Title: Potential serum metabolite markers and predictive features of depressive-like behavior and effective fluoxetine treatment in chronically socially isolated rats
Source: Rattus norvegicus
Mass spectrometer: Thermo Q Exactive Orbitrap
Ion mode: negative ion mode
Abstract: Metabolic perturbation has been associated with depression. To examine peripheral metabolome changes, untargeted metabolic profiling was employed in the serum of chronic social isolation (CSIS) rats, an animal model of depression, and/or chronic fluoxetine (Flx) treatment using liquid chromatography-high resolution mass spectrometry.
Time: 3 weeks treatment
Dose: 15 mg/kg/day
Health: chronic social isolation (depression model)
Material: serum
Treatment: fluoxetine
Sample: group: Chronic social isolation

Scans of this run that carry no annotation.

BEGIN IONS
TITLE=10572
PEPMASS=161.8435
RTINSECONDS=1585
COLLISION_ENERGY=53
81.8502 89
83.4288 100
94.1876 88
END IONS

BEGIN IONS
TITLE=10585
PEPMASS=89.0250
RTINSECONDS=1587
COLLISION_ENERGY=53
71.0140 3
87.0095 3
89.0252 100
END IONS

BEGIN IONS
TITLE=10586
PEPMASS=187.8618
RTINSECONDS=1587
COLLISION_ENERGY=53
61.9882 100
141.8694 88
143.1832 6
159.8800 47
174.9252 6
END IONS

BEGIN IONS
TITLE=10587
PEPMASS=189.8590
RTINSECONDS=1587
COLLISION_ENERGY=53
61.9883 100
65.0239 9
143.8663 84
161.8769 56
189.8597 15
END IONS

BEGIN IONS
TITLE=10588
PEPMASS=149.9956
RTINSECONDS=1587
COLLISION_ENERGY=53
53.0982 77
54.8217 91
66.7963 87
68.7487 90
80.9545 86
81.7087 100
94.2626 97
124.1203 100
END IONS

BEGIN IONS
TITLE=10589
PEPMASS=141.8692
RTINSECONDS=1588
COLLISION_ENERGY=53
50.4503 60
52.2076 65
55.3805 65
56.1523 65
56.1552 57
58.4031 70
66.8443 59
91.9758 84
131.2601 70
141.8692 100
END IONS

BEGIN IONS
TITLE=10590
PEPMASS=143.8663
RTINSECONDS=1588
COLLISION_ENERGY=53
51.0413 79
59.0640 82
85.1965 100
88.9218 99
93.4587 92
102.4889 81
END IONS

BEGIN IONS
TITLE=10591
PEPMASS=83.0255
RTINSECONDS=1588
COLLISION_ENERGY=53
52.2057 31
58.4677 26
63.0056 29
67.4403 34
79.5519 29
83.0256 100
END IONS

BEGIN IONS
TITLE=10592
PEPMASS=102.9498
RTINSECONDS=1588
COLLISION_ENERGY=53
57.0342 37
59.0138 100
73.0296 48
88.9977 42
END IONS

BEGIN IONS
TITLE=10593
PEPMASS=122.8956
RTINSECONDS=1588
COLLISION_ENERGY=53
50.9048 78
53.2511 77
54.5573 79
54.8712 81
72.6309 92
72.6914 83
91.9725 99
91.9774 95
108.4702 100
END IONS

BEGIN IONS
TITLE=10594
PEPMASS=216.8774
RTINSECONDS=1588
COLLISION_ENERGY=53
51.5466 71
57.2290 95
66.7160 83
68.4111 100
162.3416 92
END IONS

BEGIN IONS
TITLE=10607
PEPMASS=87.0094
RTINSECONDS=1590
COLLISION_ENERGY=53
54.8094 28
62.6128 27
63.3073 26
63.4994 28
68.8299 27
87.0093 100
END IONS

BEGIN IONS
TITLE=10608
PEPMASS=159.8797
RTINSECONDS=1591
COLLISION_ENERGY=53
57.9757 32
75.9589 32
141.8692 100
159.8800 66
END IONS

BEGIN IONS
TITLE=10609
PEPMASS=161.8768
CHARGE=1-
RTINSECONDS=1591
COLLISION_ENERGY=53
59.9846 29
143.8663 100
161.8773 54
END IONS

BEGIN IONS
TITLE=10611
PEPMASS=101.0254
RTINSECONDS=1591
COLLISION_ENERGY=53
60.9291 79
76.8749 75
91.9739 100
END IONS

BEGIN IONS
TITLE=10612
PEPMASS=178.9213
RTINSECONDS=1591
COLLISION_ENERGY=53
57.9756 100
85.0491 95
98.1308 88
111.9379 91
END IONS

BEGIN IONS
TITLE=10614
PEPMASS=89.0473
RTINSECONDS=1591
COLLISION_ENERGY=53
71.0139 100
87.0093 74
END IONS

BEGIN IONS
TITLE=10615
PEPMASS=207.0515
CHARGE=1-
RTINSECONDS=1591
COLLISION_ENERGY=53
71.5565 100
74.1976 82
75.6643 93
83.1507 80
90.9785 81
104.7089 88
106.9093 94
144.5747 84
END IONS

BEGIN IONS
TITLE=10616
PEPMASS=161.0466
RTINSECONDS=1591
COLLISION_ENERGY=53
51.7767 87
75.8379 86
85.3608 89
85.9238 100
132.7877 99
137.3468 99
END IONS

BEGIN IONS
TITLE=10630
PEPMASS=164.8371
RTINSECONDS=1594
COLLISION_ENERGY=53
68.0450 10
73.0236 13
85.8927 9
160.9976 11
164.8371 100
END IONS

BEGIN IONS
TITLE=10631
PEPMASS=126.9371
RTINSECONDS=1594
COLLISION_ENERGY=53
52.5084 43
82.9465 100
93.7135 46
99.5706 50
END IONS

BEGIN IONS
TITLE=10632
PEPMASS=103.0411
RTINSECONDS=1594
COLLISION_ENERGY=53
59.0138 100
87.7213 42
END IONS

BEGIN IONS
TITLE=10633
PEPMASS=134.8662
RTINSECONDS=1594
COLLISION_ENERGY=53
57.9717 11
83.7232 12
134.8663 100
END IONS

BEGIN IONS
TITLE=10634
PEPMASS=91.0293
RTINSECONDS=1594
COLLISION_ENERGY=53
54.0859 66
54.3463 55
61.0109 56
73.4395 70
83.4392 63
83.6920 60
84.6265 66
87.0240 59
91.0298 100
END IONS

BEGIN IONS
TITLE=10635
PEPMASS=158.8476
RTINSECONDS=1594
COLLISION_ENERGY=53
52.3348 51
53.5725 51
74.5642 55
84.5666 58
97.6978 66
125.9202 61
131.7089 76
158.8471 100
END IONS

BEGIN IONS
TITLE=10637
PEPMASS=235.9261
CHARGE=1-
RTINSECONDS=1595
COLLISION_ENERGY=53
56.0445 66
64.2763 76
74.9141 71
83.7097 76
94.6595 78
106.8237 76
141.8424 100
END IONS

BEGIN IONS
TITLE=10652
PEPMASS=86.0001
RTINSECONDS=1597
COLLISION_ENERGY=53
61.2694 33
65.2817 32
86.0003 100
END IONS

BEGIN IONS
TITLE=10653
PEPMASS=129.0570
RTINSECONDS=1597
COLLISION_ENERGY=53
50.0692 38
68.9859 38
72.9366 37
80.1111 39
83.0702 38
84.9437 100
124.1269 50
END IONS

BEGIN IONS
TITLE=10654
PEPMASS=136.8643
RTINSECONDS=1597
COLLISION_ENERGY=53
61.9634 24
71.0707 27
93.0354 90
136.8636 100
END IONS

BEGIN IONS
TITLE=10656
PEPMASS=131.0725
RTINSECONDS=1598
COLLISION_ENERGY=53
79.0634 51
85.0663 100
89.7315 51
END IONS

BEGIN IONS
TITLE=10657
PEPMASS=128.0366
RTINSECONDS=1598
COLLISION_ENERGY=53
81.0311 58
91.9754 68
92.0569 63
111.1519 59
128.0370 100
END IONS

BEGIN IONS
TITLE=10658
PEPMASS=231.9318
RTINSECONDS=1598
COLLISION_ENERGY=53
52.6530 77
52.9557 74
53.8961 78
67.3270 81
106.3580 84
106.3674 93
121.5529 100
188.6093 90
END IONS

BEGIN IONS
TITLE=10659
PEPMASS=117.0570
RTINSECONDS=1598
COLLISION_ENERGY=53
52.9415 21
83.9512 24
99.9267 100
END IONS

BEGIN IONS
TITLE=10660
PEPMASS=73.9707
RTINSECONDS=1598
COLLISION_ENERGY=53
61.6845 100
END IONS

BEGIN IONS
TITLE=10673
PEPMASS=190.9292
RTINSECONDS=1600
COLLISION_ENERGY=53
54.7757 52
76.7179 47
102.9501 100
104.3148 43
108.1820 48
END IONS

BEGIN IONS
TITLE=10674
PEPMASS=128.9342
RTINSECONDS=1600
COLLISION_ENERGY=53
58.3639 57
58.4609 55
70.9683 66
84.9437 100
96.2785 58
101.6855 55
END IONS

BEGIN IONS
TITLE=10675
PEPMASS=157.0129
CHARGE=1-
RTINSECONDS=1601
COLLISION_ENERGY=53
89.0251 100
101.0911 20
104.9772 22
128.3865 24
END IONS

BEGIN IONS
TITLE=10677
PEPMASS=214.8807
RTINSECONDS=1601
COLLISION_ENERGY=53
61.9885 60
101.0702 33
116.9081 28
122.8955 100
134.0231 27
END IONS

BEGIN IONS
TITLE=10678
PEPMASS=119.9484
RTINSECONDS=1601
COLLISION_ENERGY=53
55.3869 13
61.9882 100
71.5015 15
104.3440 17
END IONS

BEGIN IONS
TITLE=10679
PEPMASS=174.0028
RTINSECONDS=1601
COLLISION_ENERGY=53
55.2737 18
55.9321 16
60.2316 16
61.5930 16
61.9883 100
66.4865 16
67.5933 17
72.2163 17
102.0735 21
END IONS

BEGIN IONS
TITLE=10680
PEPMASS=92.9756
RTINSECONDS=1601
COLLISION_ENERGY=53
55.9983 62
65.0143 100
70.0659 72
74.9081 77
END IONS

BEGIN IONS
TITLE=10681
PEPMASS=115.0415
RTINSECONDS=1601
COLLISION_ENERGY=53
53.8450 81
58.6685 100
65.2657 79
83.7303 88
87.5470 88
105.6090 97
END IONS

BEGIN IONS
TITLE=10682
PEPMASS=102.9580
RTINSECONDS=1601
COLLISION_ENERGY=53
52.0123 43
57.0344 100
69.0432 43
73.0298 68
80.9234 53
91.9723 58
END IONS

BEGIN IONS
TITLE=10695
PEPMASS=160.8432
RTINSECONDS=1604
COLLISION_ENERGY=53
55.1644 4
70.9686 4
77.5549 4
83.7963 5
99.2425 5
103.8671 5
122.7183 5
160.8432 100
END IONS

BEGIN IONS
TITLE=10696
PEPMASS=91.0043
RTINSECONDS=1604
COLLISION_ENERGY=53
58.9859 79
61.1336 86
67.4686 100
END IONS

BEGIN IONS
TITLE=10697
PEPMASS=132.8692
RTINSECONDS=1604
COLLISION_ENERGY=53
60.5493 9
65.8543 9
75.2411 10
78.4167 9
95.4410 10
132.8694 100
END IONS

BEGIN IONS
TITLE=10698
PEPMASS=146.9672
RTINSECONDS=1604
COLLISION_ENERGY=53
51.9399 4
57.0665 4
60.0113 3
61.9883 100
75.8847 4
89.0253 11
END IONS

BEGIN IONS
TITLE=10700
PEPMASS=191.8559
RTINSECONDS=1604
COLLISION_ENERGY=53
61.9882 97
127.0759 56
145.8630 100
163.8739 77
END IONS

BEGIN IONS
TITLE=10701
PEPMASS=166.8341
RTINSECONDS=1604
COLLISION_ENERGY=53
70.0186 86
81.9244 100
END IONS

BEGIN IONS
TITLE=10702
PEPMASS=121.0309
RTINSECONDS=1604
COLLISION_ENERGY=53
57.7455 26
65.0567 29
69.0470 28
85.2142 30
121.0311 100
END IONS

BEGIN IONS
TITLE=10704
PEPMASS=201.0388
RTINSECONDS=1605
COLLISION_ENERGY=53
50.0664 29
89.0249 100
104.8936 41
119.8949 40
161.1319 35
END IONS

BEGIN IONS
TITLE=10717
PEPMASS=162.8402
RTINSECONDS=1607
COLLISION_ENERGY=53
63.0817 3
65.9217 4
159.8839 4
162.8403 100
END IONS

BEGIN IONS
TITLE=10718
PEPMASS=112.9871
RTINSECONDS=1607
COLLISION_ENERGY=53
50.9500 11
68.9957 100
75.0624 11
89.0996 9
90.9251 10
END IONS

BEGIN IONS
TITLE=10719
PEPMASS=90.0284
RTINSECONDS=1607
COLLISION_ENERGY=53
58.8306 6
67.1713 6
84.4964 6
90.0284 100
END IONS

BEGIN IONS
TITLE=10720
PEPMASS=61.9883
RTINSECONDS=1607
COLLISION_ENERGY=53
61.9883 100
END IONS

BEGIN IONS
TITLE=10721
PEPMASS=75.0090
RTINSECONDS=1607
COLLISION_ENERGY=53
50.6634 11
53.6400 12
67.2734 13
75.0091 100
END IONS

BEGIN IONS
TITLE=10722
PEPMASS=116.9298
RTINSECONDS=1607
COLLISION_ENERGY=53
52.4229 20
68.6628 25
71.0502 25
99.9268 100
116.9302 69
END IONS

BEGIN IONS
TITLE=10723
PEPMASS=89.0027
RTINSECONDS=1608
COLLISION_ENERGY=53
71.0140 100
87.0094 68
END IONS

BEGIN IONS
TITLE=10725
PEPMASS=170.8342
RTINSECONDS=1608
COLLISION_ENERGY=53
54.3828 76
57.0307 77
71.0326 72
91.9730 100
123.4746 84
157.3136 85
END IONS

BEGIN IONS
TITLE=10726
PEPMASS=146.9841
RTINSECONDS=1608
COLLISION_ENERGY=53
56.6527 4
56.9073 5
61.9882 100
67.3159 5
70.2617 6
73.3331 5
74.6860 5
89.0249 7
92.8079 5
93.2087 5
134.3093 5
END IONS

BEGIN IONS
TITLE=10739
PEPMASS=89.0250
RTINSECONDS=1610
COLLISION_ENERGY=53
71.0139 3
87.0094 3
89.0251 100
END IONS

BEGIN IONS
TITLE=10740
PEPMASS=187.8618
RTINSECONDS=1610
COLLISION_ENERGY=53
61.9883 100
91.9747 4
140.1870 3
141.8693 70
159.8799 46
170.0493 4
187.8619 5
END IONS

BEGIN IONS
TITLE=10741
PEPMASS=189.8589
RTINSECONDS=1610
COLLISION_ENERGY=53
52.9432 4
61.9882 74
127.8728 6
143.8662 100
161.8769 69
189.8591 13
END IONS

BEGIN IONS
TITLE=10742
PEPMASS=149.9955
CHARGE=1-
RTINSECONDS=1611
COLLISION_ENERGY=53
54.0877 87
57.5569 85
59.8851 98
61.5794 66
61.7652 89
61.8973 66
66.4414 86
75.8905 86
86.7149 100
END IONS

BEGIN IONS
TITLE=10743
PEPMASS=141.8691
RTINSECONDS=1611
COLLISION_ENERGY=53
52.0149 75
56.8609 74
58.8166 88
63.8164 81
74.3070 82
103.6069 99
133.3647 88
141.8678 100
END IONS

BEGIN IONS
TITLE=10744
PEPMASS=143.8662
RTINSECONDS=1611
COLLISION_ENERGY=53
53.5555 70
63.4671 81
63.4919 70
88.4448 80
125.0145 100
END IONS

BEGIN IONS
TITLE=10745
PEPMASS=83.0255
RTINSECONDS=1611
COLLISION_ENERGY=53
52.2729 46
58.9677 44
75.1681 53
76.7632 48
83.0256 100
END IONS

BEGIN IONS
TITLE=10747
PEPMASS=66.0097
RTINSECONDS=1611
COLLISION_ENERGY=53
58.9329 6
60.2064 5
66.0097 100
END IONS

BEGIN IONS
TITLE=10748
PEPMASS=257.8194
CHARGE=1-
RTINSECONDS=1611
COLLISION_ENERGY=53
51.9933 49
81.0351 59
91.9741 79
140.0284 65
184.8776 100
221.8425 98
END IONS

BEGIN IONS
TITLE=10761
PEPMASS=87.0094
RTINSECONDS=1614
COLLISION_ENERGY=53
52.7091 34
59.8748 37
65.5804 42
71.4099 30
77.1067 41
83.4442 43
87.0094 100
END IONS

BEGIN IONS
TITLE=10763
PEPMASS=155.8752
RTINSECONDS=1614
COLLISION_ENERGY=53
57.9755 100
63.9114 10
86.9162 10
155.8756 21
END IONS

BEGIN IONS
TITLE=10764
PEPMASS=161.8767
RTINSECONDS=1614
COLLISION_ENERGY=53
70.9710 27
143.8663 100
158.9068 26
161.8770 81
END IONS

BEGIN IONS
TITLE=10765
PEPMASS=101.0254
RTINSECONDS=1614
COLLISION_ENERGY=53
54.8636 70
60.6282 96
60.6312 84
67.0179 88
90.4864 100
93.0783 87
END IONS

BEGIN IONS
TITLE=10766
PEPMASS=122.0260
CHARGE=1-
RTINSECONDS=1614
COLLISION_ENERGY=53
56.0759 73
56.7089 75
57.0698 73
61.9882 100
69.1952 80
73.2898 78
74.5488 77
75.8139 73
92.6769 96
END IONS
